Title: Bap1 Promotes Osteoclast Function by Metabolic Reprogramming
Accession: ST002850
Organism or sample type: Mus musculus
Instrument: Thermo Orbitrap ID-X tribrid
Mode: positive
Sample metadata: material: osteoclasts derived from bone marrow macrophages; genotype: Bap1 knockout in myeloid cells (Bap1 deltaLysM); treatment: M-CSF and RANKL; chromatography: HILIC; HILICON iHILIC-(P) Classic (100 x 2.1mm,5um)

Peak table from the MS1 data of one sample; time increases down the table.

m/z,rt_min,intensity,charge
290.002,3.69,1.4e4,-
105.090,3.69,1.2e4,-
91.054,3.69,1.2e4,-
722.016,3.69,1.1e4,-
79.451,3.69,9.8e3,-
262.165,3.72,9.5e4,-
556.054,3.72,4.3e4,-
420.550,3.72,1.6e4,-
291.999,3.72,1.6e4,-
118.091,3.74,4.4e4,-
118.093,3.74,2.1e4,-
720.019,3.74,1.8e4,-
98.072,3.74,1.1e4,-
85.028,3.77,1.3e5,-
173.477,3.77,7.3e4,-
119.035,3.77,4.6e4,-
145.050,3.77,2.8e4,-
204.132,3.77,2.7e4,-
204.137,3.77,9.3e3,-
94.040,3.77,9.1e3,-
291.070,3.80,1.3e5,-
138.043,3.80,8.0e4,-
137.049,3.80,5.1e4,-
205.120,3.80,4.7e4,-
537.169,3.80,4.3e4,-
144.102,3.80,3.1e4,-
506.150,3.80,2.9e4,-
307.044,3.80,2.6e4,-
137.051,3.80,2.1e4,-
813.396,3.80,1.8e4,-
327.141,3.80,1.4e4,-
270.085,3.80,9.6e3,-
299.208,3.83,9.8e4,1
204.128,3.83,9.1e4,-
173.479,3.83,6.3e4,-
164.092,3.83,5.7e4,-
110.035,3.83,5.0e4,-
137.050,3.83,4.9e4,-
204.133,3.83,2.9e4,-
107.060,3.83,2.5e4,-
373.062,3.83,2.3e4,-
200.139,3.83,1.9e4,-
148.060,3.83,1.8e4,-
372.347,3.83,1.4e4,-
313.545,3.83,1.3e4,-
326.146,3.83,1.1e4,-
137.071,3.83,8.4e3,-
137.065,3.83,6.9e3,-
376.357,3.86,3.1e4,-
660.064,3.86,2.9e4,-
86.098,3.86,2.5e4,-
548.184,3.86,2.2e4,-
322.107,3.86,1.9e4,-
114.091,3.86,1.8e4,-
430.389,3.86,1.6e4,-
341.008,3.86,1.2e4,-
256.300,3.89,4.0e4,-
141.113,3.89,3.2e4,-
343.042,3.89,1.3e4,-
92.032,3.89,1.0e4,-
248.170,3.89,8.8e3,-
79.673,3.89,7.8e3,-
234.041,3.92,2.8e4,-
597.157,3.92,2.4e4,-
462.190,3.92,1.3e4,-
443.058,3.92,1.1e4,-
716.062,3.95,9.0e4,-
339.048,3.95,6.3e4,-
555.056,3.95,5.5e4,-
230.047,3.95,5.2e4,-
419.552,3.95,2.6e4,-
417.555,3.95,2.1e4,-
79.008,3.95,1.8e4,-
79.451,3.95,1.8e4,-
345.003,3.95,1.6e4,-
285.217,3.95,1.4e4,-
712.567,3.95,1.4e4,-
441.234,3.95,1.4e4,-
289.041,3.98,9.4e4,-
553.059,3.98,9.0e4,-
499.057,3.98,8.6e4,-
162.076,3.98,8.3e4,-
721.055,3.98,7.0e4,-
551.062,3.98,5.9e4,-
609.058,3.98,2.1e4,-
549.065,3.98,1.8e4,-
255.109,3.98,1.6e4,-
472.555,3.98,1.5e4,-
708.073,3.98,1.4e4,-
421.549,3.98,1.3e4,-
276.269,3.98,8.4e3,-
175.054,3.98,6.7e3,-
366.549,4.01,2.4e4,-
566.294,4.01,1.8e4,-
346.038,4.01,1.1e4,-
154.123,4.01,9.6e3,-
553.557,4.01,7.5e3,-
184.072,4.04,8.0e4,-
232.044,4.04,6.0e4,-
501.054,4.04,5.5e4,-
450.048,4.04,4.2e4,-
139.050,4.04,3.5e4,-
348.326,4.04,3.5e4,-
503.051,4.04,2.9e4,-
604.065,4.04,2.5e4,-
873.075,4.04,2.3e4,1
352.124,4.04,2.3e4,-
720.055,4.04,2.1e4,-
363.553,4.04,1.6e4,-
392.051,4.04,1.6e4,-
397.044,4.04,1.6e4,-
71.037,4.04,1.4e4,-
322.176,4.04,1.4e4,-
656.069,4.04,1.4e4,-
319.303,4.04,1.1e4,-
169.086,4.04,9.2e3,-
198.064,4.04,8.5e3,-
300.121,4.04,7.3e3,-
448.051,4.07,9.5e4,-
393.050,4.07,9.3e4,-
552.060,4.07,8.7e4,-
554.057,4.07,7.8e4,-
224.113,4.07,6.7e4,-
497.060,4.07,6.2e4,-
395.047,4.07,5.4e4,-
88.076,4.07,4.5e4,-
580.309,4.07,4.2e4,-
449.224,4.07,4.0e4,-
365.550,4.07,3.2e4,-
418.554,4.07,2.8e4,-
79.229,4.07,2.3e4,-
723.052,4.07,2.3e4,-
495.063,4.07,2.1e4,-
872.076,4.07,2.1e4,-
79.230,4.07,2.0e4,-
132.106,4.07,2.0e4,-
156.077,4.07,1.9e4,-
362.326,4.07,1.7e4,-
876.071,4.07,1.6e4,1
473.554,4.07,1.5e4,-
69.070,4.07,1.5e4,-
311.549,4.07,1.4e4,-
291.038,4.07,1.3e4,-
88.064,4.07,1.3e4,-
79.008,4.07,1.3e4,-
98.060,4.07,1.1e4,-
78.785,4.07,7.3e3,-
707.076,4.10,1.3e5,-
391.053,4.10,1.1e5,-
228.098,4.10,7.0e4,-
210.043,4.10,5.9e4,-
144.066,4.10,4.3e4,-
142.061,4.10,4.1e4,1
392.149,4.10,4.1e4,-
244.058,4.10,3.9e4,-
427.139,4.10,3.5e4,-
228.269,4.10,3.4e4,-
168.066,4.10,2.9e4,-
603.066,4.10,2.1e4,-
420.550,4.10,1.9e4,-
72.044,4.10,1.8e4,-
312.547,4.10,1.8e4,-
183.035,4.10,1.4e4,-
79.452,4.10,1.3e4,-
288.041,4.10,7.8e3,-
222.097,4.13,1.3e5,-
175.071,4.13,1.3e5,-
181.038,4.13,1.1e5,-
344.041,4.13,6.1e4,-
607.060,4.13,5.3e4,-
442.060,4.13,4.8e4,-
158.045,4.13,4.7e4,-
389.056,4.13,4.5e4,-
550.063,4.13,3.9e4,-
130.050,4.13,3.9e4,-
605.064,4.13,3.7e4,-
606.061,4.13,3.6e4,-
337.051,4.13,3.5e4,-
341.045,4.13,3.4e4,-
84.044,4.13,3.2e4,-
447.052,4.13,3.0e4,-
194.070,4.13,2.6e4,-
196.067,4.13,2.2e4,-
658.067,4.13,2.2e4,-
651.355,4.13,1.4e4,-
471.556,4.13,1.3e4,-
286.044,4.13,1.2e4,-
157.061,4.13,1.1e4,-
664.058,4.13,1.0e4,-
93.034,4.13,5.8e3,-
186.076,4.16,9.0e4,-
127.050,4.16,7.1e4,-
96.044,4.16,3.7e4,-
126.022,4.16,2.9e4,-
150.057,4.16,2.1e4,-
343.006,4.16,2.0e4,-
348.176,4.16,1.8e4,-
445.204,4.16,1.2e4,-
136.076,4.16,1.2e4,-
113.035,4.16,1.1e4,-
92.039,4.16,8.9e3,-
146.027,4.16,6.3e3,-
687.215,4.19,1.2e5,1
247.129,4.19,1.1e5,-
384.097,4.19,5.0e4,-
412.129,4.19,4.9e4,-
304.150,4.19,4.7e4,-
221.092,4.19,4.6e4,-
248.149,4.19,4.5e4,-
206.102,4.19,4.4e4,-
295.129,4.19,4.2e4,-
179.048,4.19,3.9e4,-
799.449,4.19,3.5e4,2
194.084,4.19,3.4e4,-
238.093,4.19,3.0e4,-
326.071,4.19,2.7e4,-
203.048,4.19,2.6e4,-
201.123,4.19,2.3e4,-
318.166,4.19,1.8e4,-
147.076,4.19,1.6e4,-
270.145,4.19,1.5e4,-
214.253,4.19,1.5e4,-
188.092,4.19,1.2e4,-
308.060,4.19,6.9e3,-
173.092,4.22,5.1e4,-
410.111,4.22,5.0e4,-
148.097,4.22,4.9e4,-
281.113,4.22,4.8e4,-
181.064,4.22,4.6e4,-
244.079,4.22,3.6e4,-
302.305,4.22,2.7e4,-
438.154,4.22,2.5e4,-
358.162,4.22,2.1e4,-
130.109,4.22,1.6e4,-
220.118,4.22,1.5e4,-
157.097,4.22,1.3e4,-
398.203,4.22,1.0e4,-
162.112,4.22,8.2e3,-
382.244,4.22,7.5e3,-
70.065,4.22,6.0e3,-
202.082,4.25,8.8e4,1
435.209,4.25,5.5e4,1
459.156,4.25,5.3e4,-
300.290,4.25,3.9e4,-
174.124,4.25,3.3e4,-
213.123,4.25,2.8e4,-
122.071,4.25,2.7e4,-
298.097,4.25,2.6e4,-
224.059,4.25,2.4e4,-
432.238,4.25,1.8e4,-
275.124,4.25,1.5e4,-
291.045,4.25,1.3e4,-
528.297,4.25,1.1e4,-
192.088,4.25,1.1e4,-
344.182,4.25,1.1e4,-
141.091,4.25,1.0e4,-
543.362,4.25,7.0e3,-
373.118,4.28,1.1e5,1
272.197,4.28,8.6e4,-
170.118,4.28,6.0e4,-
244.129,4.28,5.5e4,-
398.113,4.28,4.7e4,-
266.075,4.28,4.1e4,-
182.048,4.28,3.9e4,-
102.055,4.28,2.8e4,-
190.107,4.28,2.6e4,-
646.334,4.28,2.5e4,-
456.110,4.28,2.5e4,-
97.065,4.28,2.2e4,-
455.181,4.28,2.1e4,-
601.334,4.28,1.9e4,-
384.188,4.28,1.6e4,-
95.024,4.28,1.5e4,-
348.066,4.28,1.4e4,-
215.139,4.28,1.2e4,-
139.075,4.28,1.0e4,-
186.112,4.28,1.0e4,-
237.148,4.28,9.9e3,-
175.054,4.28,8.6e3,-
258.181,4.31,3.8e4,-
556.218,4.31,3.1e4,-
228.171,4.31,2.4e4,-
161.038,4.31,2.3e4,-
522.274,4.31,2.0e4,-
310.176,4.31,1.8e4,-
160.108,4.31,1.8e4,-
138.066,4.31,1.7e4,-
430.302,4.31,1.2e4,-
386.254,4.31,9.2e3,-
108.081,4.31,7.4e3,-
129.102,4.34,6.5e4,-
369.084,4.34,2.4e4,-
334.161,4.34,2.2e4,-
379.223,4.34,2.1e4,-
174.077,4.34,1.6e4,-
375.187,4.34,1.5e4,-
473.265,4.34,1.4e4,-
244.191,4.34,1.2e4,-
783.573,4.34,1.2e4,-
105.070,4.34,1.2e4,-
352.233,4.34,1.1e4,-
135.067,4.34,1.1e4,-
230.114,4.34,1.1e4,-
337.124,4.34,1.1e4,-
108.056,4.34,9.9e3,-
262.129,4.34,9.7e3,-
94.040,4.34,9.0e3,-
179.093,4.34,8.3e3,-
109.065,4.34,7.7e3,-
97.040,4.34,6.0e3,-
210.087,4.34,4.5e3,-
373.244,4.37,1.3e5,1
88.112,4.37,4.8e4,-
290.052,4.37,3.0e4,-
243.109,4.37,2.4e4,-
276.144,4.37,1.8e4,-
101.060,4.37,1.5e4,-
122.081,4.37,1.3e4,-
387.271,4.37,1.3e4,-
661.304,4.37,1.2e4,-
758.569,4.37,1.2e4,-
284.135,4.37,1.2e4,-
95.086,4.37,1.1e4,-
352.117,4.37,1.1e4,-
199.180,4.37,8.5e3,-
282.191,4.37,8.4e3,-
324.202,4.37,8.3e3,-
126.078,4.37,6.9e3,-
250.144,4.37,6.7e3,-
295.190,4.37,6.2e3,-
378.133,4.40,8.9e4,-
176.093,4.40,7.9e4,1
245.150,4.40,2.5e4,-
264.652,4.40,2.3e4,-
237.087,4.40,1.8e4,-
559.320,4.40,1.6e4,-
541.371,4.40,1.5e4,-
129.077,4.40,1.4e4,-
227.114,4.40,1.2e4,-
206.154,4.40,1.0e4,-
208.127,4.40,1.0e4,-
188.128,4.40,9.1e3,-
239.164,4.40,7.9e3,-
234.043,4.40,7.5e3,-
306.191,4.40,7.3e3,-
147.055,4.40,7.2e3,-
125.096,4.40,6.8e3,-
193.134,4.40,6.4e3,-
159.092,4.43,7.5e4,-
170.060,4.43,6.0e4,-
407.229,4.43,5.7e4,1
132.081,4.43,5.4e4,-
203.103,4.43,4.2e4,-
511.149,4.43,4.1e4,-
243.043,4.43,2.5e4,-
111.067,4.43,2.2e4,-
111.055,4.43,2.0e4,-
325.107,4.43,1.9e4,-
143.073,4.43,1.8e4,-
439.219,4.43,1.7e4,-
130.065,4.43,1.6e4,-
179.107,4.43,1.4e4,-
104.107,4.43,1.4e4,-
275.160,4.43,1.4e4,-
160.076,4.43,1.3e4,-
117.057,4.43,1.3e4,-
169.097,4.43,1.3e4,-
186.022,4.43,1.0e4,-
180.138,4.43,1.0e4,-
225.135,4.43,9.7e3,-
262.165,4.43,9.3e3,-
213.113,4.43,7.9e3,-
309.094,4.43,5.9e3,-
329.041,4.46,7.1e4,1
430.157,4.46,5.5e4,-
579.296,4.46,4.2e4,1
332.091,4.46,3.8e4,-
188.076,4.46,2.3e4,-
91.054,4.46,2.2e4,-
113.071,4.46,2.1e4,-
559.356,4.46,1.9e4,-
457.112,4.46,1.8e4,-
142.065,4.46,1.7e4,-
311.031,4.46,1.7e4,-
445.140,4.46,1.6e4,-
123.067,4.46,1.3e4,-
127.087,4.46,1.2e4,-
115.054,4.46,1.2e4,-
188.077,4.46,9.9e3,-
139.087,4.46,9.5e3,-
124.059,4.46,9.0e3,-
211.133,4.46,8.4e3,-
120.102,4.46,8.3e3,-
389.112,4.46,7.7e3,-
427.139,4.46,7.4e3,-
165.102,4.46,6.1e3,-
306.049,4.49,1.3e5,-
166.072,4.49,5.5e4,-
127.073,4.49,4.3e4,-
573.145,4.49,2.6e4,-
